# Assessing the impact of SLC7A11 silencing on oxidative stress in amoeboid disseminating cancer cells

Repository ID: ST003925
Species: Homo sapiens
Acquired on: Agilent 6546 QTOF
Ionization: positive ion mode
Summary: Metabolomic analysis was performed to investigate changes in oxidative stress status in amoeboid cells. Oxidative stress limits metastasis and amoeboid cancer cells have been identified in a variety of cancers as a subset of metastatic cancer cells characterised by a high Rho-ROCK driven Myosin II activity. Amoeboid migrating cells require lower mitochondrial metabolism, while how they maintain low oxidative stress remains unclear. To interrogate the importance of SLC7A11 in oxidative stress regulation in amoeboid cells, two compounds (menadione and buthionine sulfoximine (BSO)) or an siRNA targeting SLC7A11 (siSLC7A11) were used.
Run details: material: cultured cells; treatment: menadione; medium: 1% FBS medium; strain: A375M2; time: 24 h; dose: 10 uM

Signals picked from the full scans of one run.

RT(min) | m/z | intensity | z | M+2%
4.22 | 204.122 | 4.5e4 | 1 | -
4.24 | 133.031 | 1.2e5 | 1 | 6
4.24 | 150.057 | 1.1e5 | 1 | -
4.24 | 169.096 | 1.0e5 | 1 | -
4.24 | 215.015 | 9.1e4 | 1 | -
4.24 | 481.041 | 6.8e4 | 1 | 8
4.24 | 363.091 | 6.5e4 | 1 | -
4.24 | 102.054 | 5.5e4 | - | -
4.24 | 158.153 | 3.8e4 | 1 | -
4.24 | 341.109 | 3.7e4 | 1 | -
4.25 | 523.108 | 5.4e4 | 1 | -
4.27 | 300.165 | 9.9e5 | 1 | 2
4.27 | 273.050 | 3.5e5 | 1 | 5
4.27 | 195.111 | 1.3e5 | 1 | -
4.27 | 152.037 | 7.9e4 | 1 | 8
4.27 | 539.076 | 7.2e4 | 1 | 13
4.27 | 567.074 | 4.2e4 | 1 | 12
4.29 | 251.068 | 3.1e5 | 1 | 5
4.29 | 289.015 | 2.0e5 | 1 | 6
4.29 | 295.032 | 1.8e5 | 1 | 7
4.29 | 273.037 | 5.4e4 | 1 | -
4.30 | 418.056 | 4.2e4 | 1 | 8
4.34 | 155.080 | 1.3e6 | 1 | 1
4.34 | 201.086 | 1.4e5 | 1 | -
4.34 | 489.093 | 5.8e4 | 1 | 10
4.35 | 126.054 | 6.2e5 | 1 | 1
4.35 | 113.070 | 1.7e5 | 1 | -
4.37 | 223.068 | 1.1e5 | 1 | -
4.37 | 171.112 | 5.6e4 | 1 | -
4.37 | 245.049 | 5.5e4 | - | -
4.42 | 239.032 | 3.6e4 | - | -
4.50 | 344.057 | 6.7e4 | 1 | -
4.62 | 453.316 | 7.3e4 | 1 | 6
5.02 | 185.091 | 3.1e5 | 1 | -
5.07 | 253.078 | 1.0e5 | 1 | -
5.07 | 231.096 | 5.5e4 | 1 | -
5.14 | 118.920 | 6.5e4 | - | -
5.17 | 204.122 | 6.0e4 | 1 | -
5.24 | 272.159 | 5.9e4 | 1 | -
5.24 | 209.127 | 3.6e4 | - | -
5.27 | 119.048 | 1.1e5 | 1 | -
5.27 | 165.053 | 8.8e4 | - | -
5.29 | 182.080 | 6.9e4 | 1 | -
5.30 | 136.075 | 3.6e5 | 1 | 1
5.32 | 123.043 | 2.1e5 | - | -
5.32 | 147.043 | 4.6e4 | - | -
5.57 | 390.880 | 5.5e4 | 1 | -
5.72 | 251.068 | 6.6e4 | 1 | 6
5.72 | 295.032 | 3.6e4 | 1 | 9
5.74 | 273.050 | 7.3e4 | 1 | 8
5.74 | 289.015 | 7.2e4 | 1 | -
5.74 | 464.978 | 3.6e4 | 1 | 10
5.77 | 176.970 | 4.9e4 | - | -
5.82 | 196.906 | 1.0e5 | - | -
5.85 | 214.917 | 1.4e5 | - | -
5.87 | 158.960 | 7.0e4 | - | -
6.04 | 113.070 | 5.4e4 | 1 | -
6.05 | 155.080 | 4.3e5 | 1 | 1
6.05 | 126.054 | 3.4e5 | 1 | 1
6.05 | 201.086 | 3.8e4 | 1 | -
6.10 | 209.100 | 4.7e4 | - | -
6.32 | 396.258 | 1.3e5 | 1 | 4
6.50 | 209.100 | 3.9e4 | - | -
6.69 | 396.258 | 1.4e5 | 1 | -
6.72 | 185.091 | 2.1e5 | 1 | -
6.72 | 231.096 | 4.5e4 | 1 | -
6.72 | 316.086 | 4.4e4 | - | -
6.74 | 152.069 | 8.3e4 | 1 | -
6.74 | 143.080 | 3.9e4 | - | -
6.82 | 300.165 | 6.9e5 | 1 | 2
6.82 | 195.111 | 6.8e4 | 1 | -
6.84 | 283.211 | 2.7e5 | 1 | 2
6.84 | 169.096 | 2.2e5 | 1 | -
6.89 | 109.063 | 9.5e4 | - | -
6.89 | 110.070 | 7.8e4 | 1 | -
6.90 | 281.123 | 1.3e6 | 1 | 2
6.90 | 235.117 | 8.4e5 | 1 | 1
6.90 | 344.056 | 1.8e5 | 1 | 3
6.90 | 348.120 | 5.1e4 | 1 | 7
6.90 | 156.075 | 4.6e4 | 1 | -
6.90 | 322.075 | 3.7e4 | 1 | -
6.94 | 136.075 | 3.1e5 | 1 | -
6.94 | 123.043 | 1.9e5 | 1 | -
6.94 | 119.048 | 9.8e4 | 1 | 3
6.94 | 165.053 | 7.9e4 | 1 | -
6.94 | 182.080 | 4.8e4 | 1 | -
6.94 | 147.043 | 4.3e4 | 1 | -
6.97 | 132.101 | 1.0e5 | 1 | -
6.97 | 346.010 | 3.9e4 | 1 | -
7.00 | 453.316 | 7.2e5 | 1 | 4
7.00 | 254.185 | 8.1e4 | - | -
7.00 | 486.032 | 6.3e4 | 1 | 4
7.00 | 565.218 | 6.2e4 | 1 | 7
7.00 | 310.072 | 3.5e4 | - | -
7.02 | 294.104 | 2.1e6 | 1 | 2
7.02 | 209.091 | 1.2e6 | 1 | -
7.02 | 255.096 | 8.3e5 | 1 | -
7.02 | 272.122 | 6.5e5 | 1 | 2
7.02 | 130.049 | 3.6e5 | 1 | 1
7.02 | 226.117 | 3.1e5 | 1 | 2
7.02 | 156.064 | 1.7e5 | 1 | -
7.02 | 110.059 | 7.2e4 | - | -
7.02 | 316.086 | 6.3e4 | 1 | -
7.02 | 277.077 | 3.8e4 | 1 | -
7.02 | 581.183 | 3.5e4 | 1 | -
7.07 | 465.315 | 4.0e5 | 1 | 5
7.07 | 339.200 | 3.7e5 | 1 | 3
7.09 | 197.127 | 2.5e5 | 1 | -
7.09 | 524.189 | 2.1e5 | 1 | 8
7.09 | 155.080 | 5.2e4 | 1 | -
7.10 | 281.123 | 9.2e5 | - | -
7.10 | 235.117 | 6.2e5 | 1 | 1
7.10 | 211.106 | 1.4e5 | 1 | -
7.10 | 303.104 | 7.5e4 | 1 | -
7.10 | 136.061 | 7.3e4 | 1 | -
7.10 | 257.111 | 6.7e4 | 1 | -
7.10 | 109.063 | 6.4e4 | - | -
7.10 | 193.096 | 3.6e4 | - | -
7.12 | 279.093 | 6.9e4 | - | -
7.14 | 353.216 | 4.9e4 | 1 | -
7.14 | 165.030 | 4.2e4 | 1 | -
7.15 | 355.141 | 4.2e4 | 1 | -
7.19 | 199.106 | 1.3e6 | 1 | 1
7.19 | 267.093 | 7.5e5 | 1 | 2
7.19 | 245.112 | 4.8e5 | 1 | 2
7.19 | 100.075 | 3.1e5 | 1 | -
7.19 | 171.111 | 1.6e5 | 1 | -
7.19 | 459.021 | 6.9e4 | 1 | 5
7.19 | 289.075 | 5.8e4 | 1 | -
7.20 | 181.105 | 4.6e4 | - | -
7.22 | 198.951 | 5.5e4 | - | -
7.24 | 327.114 | 4.5e4 | 1 | -
7.25 | 128.070 | 6.4e4 | 1 | -
7.25 | 167.080 | 4.6e4 | 1 | -
7.25 | 328.195 | 3.8e4 | 1 | -
7.27 | 195.111 | 3.5e6 | 1 | 1
7.27 | 241.117 | 7.6e5 | 1 | 2
7.27 | 126.054 | 4.2e5 | 1 | -
7.27 | 130.049 | 2.0e5 | - | -
7.27 | 295.138 | 1.7e5 | 1 | 3
7.27 | 299.119 | 1.3e5 | 1 | 3
7.27 | 256.099 | 6.8e4 | - | -
7.27 | 249.133 | 6.1e4 | 1 | -
7.27 | 583.152 | 3.9e4 | 1 | -
7.29 | 263.098 | 2.1e6 | - | -
7.29 | 503.208 | 5.7e4 | - | -
7.30 | 295.125 | 5.2e4 | - | -
7.34 | 183.111 | 6.4e4 | - | -
7.35 | 181.096 | 7.1e5 | 1 | 1
7.37 | 218.137 | 6.2e4 | 1 | -
7.39 | 204.038 | 1.1e5 | 1 | -
7.40 | 264.102 | 3.0e5 | 1 | -
7.42 | 230.046 | 3.1e5 | 1 | 5
7.42 | 247.073 | 2.3e5 | 1 | 6
7.42 | 201.068 | 1.7e5 | 1 | 4
7.42 | 158.026 | 1.3e5 | 1 | 5
7.42 | 212.036 | 6.1e4 | 1 | -
7.42 | 202.052 | 5.3e4 | 1 | 25
7.42 | 184.041 | 5.3e4 | 1 | 7
7.42 | 113.005 | 4.4e4 | 1 | -
7.44 | 209.090 | 1.2e6 | 1 | 1
7.44 | 227.101 | 9.4e5 | 1 | 2
7.44 | 295.088 | 8.5e5 | 1 | 2
7.44 | 255.096 | 5.2e5 | - | -
7.44 | 273.106 | 4.6e5 | 1 | 2
7.44 | 156.064 | 1.5e5 | 1 | -
7.44 | 487.015 | 8.4e4 | 1 | 7
7.44 | 143.080 | 5.8e4 | 1 | -
7.44 | 311.053 | 5.4e4 | 1 | -
7.44 | 583.151 | 5.3e4 | 1 | -
7.44 | 317.070 | 4.2e4 | 1 | -
7.45 | 330.127 | 3.9e4 | - | -
7.45 | 313.081 | 3.8e4 | 1 | -
7.47 | 322.135 | 6.5e4 | 1 | -
7.49 | 258.058 | 1.8e5 | - | -
7.50 | 253.114 | 5.9e4 | 1 | -
7.52 | 190.015 | 1.4e5 | 1 | 6
7.54 | 235.073 | 3.1e5 | 1 | 6
7.54 | 110.023 | 7.6e4 | 1 | -
7.54 | 155.117 | 4.2e4 | 1 | -
7.55 | 396.258 | 3.7e6 | 1 | 3
7.55 | 197.127 | 6.5e5 | 1 | 1
7.55 | 200.138 | 9.1e4 | 1 | -
7.55 | 155.080 | 7.5e4 | 1 | -
7.55 | 254.184 | 5.4e4 | 1 | -
7.55 | 124.075 | 4.3e4 | 1 | -
7.57 | 110.059 | 8.3e4 | 1 | -
7.57 | 325.184 | 6.5e4 | 1 | -
7.59 | 259.059 | 3.6e4 | - | -
7.60 | 257.055 | 1.9e6 | - | -
7.60 | 491.121 | 1.9e5 | 1 | 13
7.60 | 295.124 | 1.9e5 | 1 | 2
7.60 | 259.051 | 8.8e4 | - | -
7.60 | 200.090 | 5.8e4 | 1 | -
7.60 | 273.142 | 4.0e4 | 1 | -
7.60 | 227.136 | 3.9e4 | 1 | -
7.62 | 273.028 | 4.7e4 | 1 | 13
7.65 | 408.258 | 1.4e6 | 1 | 4
7.65 | 240.169 | 1.1e5 | 1 | -
7.65 | 169.096 | 7.5e4 | 1 | -
7.67 | 397.205 | 1.5e5 | 1 | 4
7.67 | 118.920 | 6.6e4 | - | -
7.67 | 209.126 | 4.9e4 | 1 | -
7.72 | 158.959 | 5.9e4 | - | -
7.74 | 302.194 | 5.5e4 | 1 | -
7.74 | 264.143 | 4.3e4 | 1 | -
7.75 | 155.080 | 5.4e4 | 1 | -
7.77 | 396.258 | 2.7e6 | 1 | 3
7.77 | 325.185 | 1.2e5 | 1 | 3
7.77 | 183.111 | 8.1e4 | 1 | -
7.77 | 379.231 | 7.4e4 | 1 | -
7.77 | 176.970 | 4.0e4 | - | -
7.84 | 195.111 | 1.9e6 | 1 | 1
7.84 | 263.098 | 6.3e5 | 1 | 2
7.84 | 241.116 | 5.0e5 | 1 | 2
7.84 | 285.080 | 4.0e4 | 1 | -
7.84 | 213.122 | 3.7e4 | 1 | -
7.85 | 121.083 | 5.0e5 | - | -
7.85 | 120.105 | 1.9e5 | - | -
7.85 | 119.072 | 6.1e4 | - | -
7.87 | 485.355 | 1.9e5 | 1 | 6
7.87 | 379.994 | 3.7e4 | 1 | -
7.89 | 468.278 | 1.1e5 | 1 | 5
7.90 | 313.221 | 4.1e4 | 1 | -
7.92 | 578.362 | 1.9e6 | 1 | 6
7.94 | 120.080 | 5.8e6 | - | -
7.94 | 103.053 | 1.5e6 | 1 | -
7.94 | 107.048 | 3.0e5 | 1 | -
7.94 | 105.044 | 2.2e5 | - | -
7.94 | 166.085 | 1.7e5 | - | -
7.94 | 131.048 | 1.0e5 | 1 | -
7.94 | 105.069 | 5.3e4 | - | -
7.94 | 118.064 | 4.6e4 | - | -
7.94 | 102.045 | 4.3e4 | - | -
7.95 | 149.058 | 3.6e4 | - | -
7.97 | 220.116 | 4.3e5 | 1 | 2
7.97 | 202.106 | 1.1e5 | 1 | -
7.97 | 184.095 | 7.2e4 | - | -
7.99 | 264.080 | 7.0e4 | 1 | -
7.99 | 434.025 | 6.8e4 | 1 | -
8.02 | 346.220 | 7.6e4 | 1 | 4
8.04 | 453.315 | 1.0e6 | 1 | 4
8.04 | 254.184 | 1.1e5 | 1 | -
8.04 | 258.063 | 8.9e4 | 1 | -
8.04 | 477.172 | 5.1e4 | - | -
8.04 | 197.127 | 5.1e4 | 1 | -
8.04 | 211.142 | 4.1e4 | - | -
8.05 | 242.098 | 3.8e6 | 1 | 1
8.05 | 461.207 | 3.3e5 | 1 | 5
8.12 | 435.177 | 4.3e4 | - | -
8.14 | 302.194 | 7.4e4 | 1 | -
8.14 | 485.355 | 3.9e4 | 1 | -
8.15 | 887.244 | 1.0e5 | 1 | 21
8.15 | 903.210 | 5.3e4 | 1 | -
8.15 | 295.126 | 4.0e4 | 1 | -
8.17 | 465.315 | 3.4e5 | 1 | 5
8.17 | 477.315 | 6.4e4 | 1 | -
8.19 | 201.068 | 1.1e6 | 1 | 5
8.19 | 330.109 | 1.1e5 | 1 | -
8.19 | 595.187 | 5.2e4 | 1 | 10
8.20 | 433.136 | 1.2e7 | 1 | 7
8.20 | 267.078 | 1.2e5 | 1 | -
8.20 | 128.069 | 8.9e4 | - | -
8.20 | 184.041 | 3.7e4 | - | -
8.22 | 304.094 | 2.4e6 | 1 | 5
8.22 | 865.264 | 9.8e5 | 1 | 17
8.22 | 287.067 | 5.0e5 | 1 | 6
8.22 | 158.026 | 4.3e5 | 1 | 5
8.22 | 212.036 | 2.1e5 | - | -
8.22 | 416.109 | 1.2e5 | 1 | 7
8.22 | 126.054 | 9.3e4 | - | -
8.22 | 1297.391 | 7.6e4 | 1 | 40
8.22 | 415.125 | 7.3e4 | - | -
8.22 | 434.247 | 7.2e4 | 1 | -
8.22 | 186.057 | 4.3e4 | 1 | -
8.24 | 358.104 | 1.2e6 | - | -
8.24 | 370.104 | 1.8e5 | 1 | 4
8.24 | 113.004 | 1.0e5 | 1 | 5
8.24 | 384.769 | 5.7e4 | 2 | -
8.27 | 286.083 | 5.4e4 | - | -
8.29 | 359.107 | 2.1e5 | - | -
8.29 | 360.102 | 6.7e4 | 1 | -
8.29 | 312.099 | 4.2e4 | 1 | 9
8.32 | 455.117 | 7.6e5 | 1 | 6
8.32 | 471.084 | 7.8e4 | 1 | 11
8.34 | 277.077 | 2.0e5 | 1 | 2
8.34 | 647.044 | 7.7e4 | 1 | -
8.35 | 346.220 | 6.8e4 | 1 | -
8.39 | 585.370 | 1.1e5 | 1 | 7
8.39 | 261.129 | 7.5e4 | 1 | -
8.39 | 102.090 | 4.1e4 | - | -
8.40 | 384.769 | 1.6e5 | 2 | -
8.40 | 136.060 | 9.9e4 | 1 | -
8.42 | 526.357 | 1.5e5 | 2 | -
8.44 | 158.959 | 6.0e4 | - | -
8.45 | 214.916 | 1.3e5 | 1 | 2
8.45 | 118.919 | 7.4e4 | - | -
8.47 | 362.756 | 6.6e4 | 2 | -
8.47 | 629.396 | 6.1e4 | 1 | 7
8.49 | 302.194 | 4.8e4 | 1 | -
8.50 | 360.199 | 5.1e4 | 1 | -
8.52 | 232.152 | 6.2e5 | 1 | 2
8.52 | 173.079 | 1.0e5 | 1 | -
8.54 | 196.906 | 1.1e5 | - | -
8.55 | 155.080 | 3.5e4 | 1 | -
8.57 | 667.945 | 5.8e4 | 2 | -
8.57 | 445.633 | 4.2e4 | 3 | -
8.57 | 504.344 | 4.1e4 | 2 | -
8.60 | 585.370 | 1.3e5 | 1 | 8
8.60 | 823.589 | 9.0e4 | 1 | -
8.60 | 706.078 | 7.6e4 | - | -
8.60 | 706.221 | 7.2e4 | - | -
8.60 | 823.923 | 6.4e4 | - | -
8.60 | 823.421 | 6.2e4 | 3 | -
8.60 | 706.364 | 5.8e4 | - | -
8.60 | 705.935 | 5.7e4 | - | -
8.60 | 706.507 | 3.6e4 | - | -
8.62 | 988.104 | 3.9e4 | - | -
8.62 | 988.304 | 3.8e4 | - | -
8.67 | 242.032 | 3.9e5 | 1 | 2
8.67 | 226.054 | 1.4e5 | 1 | 18
8.67 | 393.971 | 8.0e4 | 1 | -
8.67 | 220.933 | 4.9e4 | - | -
8.69 | 124.990 | 1.5e5 | - | -
8.70 | 135.969 | 3.7e4 | - | -
8.72 | 196.026 | 2.3e5 | 1 | 2
8.72 | 521.304 | 1.2e5 | 1 | 5
8.72 | 543.285 | 5.7e4 | 1 | 7
8.72 | 284.008 | 3.9e4 | 1 | 8
8.74 | 180.062 | 6.4e6 | 1 | 1
8.74 | 127.057 | 1.4e5 | - | -
8.74 | 305.154 | 6.3e4 | 1 | -
8.75 | 177.053 | 1.7e5 | 2 | -
8.75 | 356.011 | 5.4e4 | - | -
8.75 | 353.979 | 5.2e4 | 1 | -
8.75 | 109.012 | 3.6e4 | - | -
8.77 | 371.989 | 2.5e5 | - | -
8.77 | 112.038 | 7.4e4 | - | -
8.79 | 126.054 | 1.9e6 | - | -
8.79 | 113.022 | 1.2e6 | 1 | -
8.79 | 158.080 | 7.8e4 | - | -
8.79 | 249.059 | 3.8e4 | 1 | -
8.80 | 188.069 | 7.9e5 | 1 | 1
8.80 | 146.059 | 2.2e5 | 1 | -
8.80 | 205.095 | 1.4e5 | 1 | 2
8.80 | 118.064 | 1.4e5 | 1 | -
8.80 | 144.079 | 1.3e5 | 1 | -
8.80 | 159.090 | 8.5e4 | 1 | -
8.80 | 132.080 | 8.5e4 | 1 | -
8.80 | 143.072 | 8.4e4 | - | -
8.80 | 399.104 | 7.2e4 | - | -
8.80 | 115.053 | 6.3e4 | 1 | -
8.80 | 170.058 | 5.8e4 | 1 | -
8.80 | 117.056 | 5.5e4 | - | -
8.80 | 142.064 | 4.8e4 | - | -
8.80 | 400.113 | 3.8e4 | 1 | -
8.80 | 130.064 | 3.7e4 | - | -
8.85 | 406.169 | 2.3e5 | 1 | 4
8.89 | 316.209 | 3.9e5 | 1 | 3
8.89 | 473.166 | 4.5e4 | - | -
8.89 | 216.121 | 4.4e4 | 1 | -
8.94 | 197.127 | 5.9e6 | 1 | 1
8.94 | 243.132 | 3.3e5 | 1 | 2
8.94 | 265.113 | 8.6e4 | 1 | -
8.94 | 287.095 | 7.5e4 | 1 | -
8.94 | 457.041 | 4.3e4 | 1 | -
8.94 | 169.132 | 3.6e4 | 1 | -
8.97 | 1165.737 | 6.4e4 | 1 | 32
8.99 | 882.561 | 1.9e5 | 1 | 16
9.00 | 441.784 | 6.0e4 | 2 | -
9.02 | 214.916 | 1.3e5 | - | -
9.04 | 349.180 | 9.2e4 | 1 | -
9.04 | 118.919 | 6.9e4 | - | -
9.04 | 158.959 | 5.5e4 | - | -
9.04 | 176.970 | 3.8e4 | - | -
9.05 | 212.088 | 4.1e5 | 1 | 2
9.05 | 196.906 | 1.0e5 | 1 | -
9.09 | 583.373 | 7.3e4 | 2 | -
9.09 | 724.960 | 3.7e4 | 2 | -
9.10 | 599.386 | 4.4e5 | 1 | 9
9.10 | 578.362 | 1.5e5 | 1 | 7
9.12 | 249.155 | 4.2e4 | 1 | -
9.14 | 590.361 | 1.4e5 | 1 | 7
9.14 | 441.784 | 4.5e4 | 2 | -
9.15 | 882.562 | 1.3e5 | 1 | 16
9.19 | 122.044 | 3.6e4 | - | -
9.22 | 261.121 | 6.7e5 | 1 | 2
9.22 | 307.126 | 6.3e5 | 1 | 4
9.22 | 488.130 | 4.3e4 | 1 | -
9.22 | 123.043 | 4.3e4 | 1 | -
9.22 | 107.048 | 3.7e4 | - | -
9.24 | 135.067 | 1.8e5 | 1 | -
9.24 | 329.108 | 9.6e4 | 1 | 4
9.24 | 838.535 | 6.2e4 | 1 | 18
9.24 | 351.090 | 6.2e4 | 1 | -
9.24 | 165.053 | 5.7e4 | - | -
9.25 | 127.057 | 2.6e5 | - | -
9.29 | 166.046 | 1.2e6 | 1 | 1
9.29 | 144.064 | 2.1e5 | 1 | -
9.29 | 357.973 | 1.6e5 | 1 | -
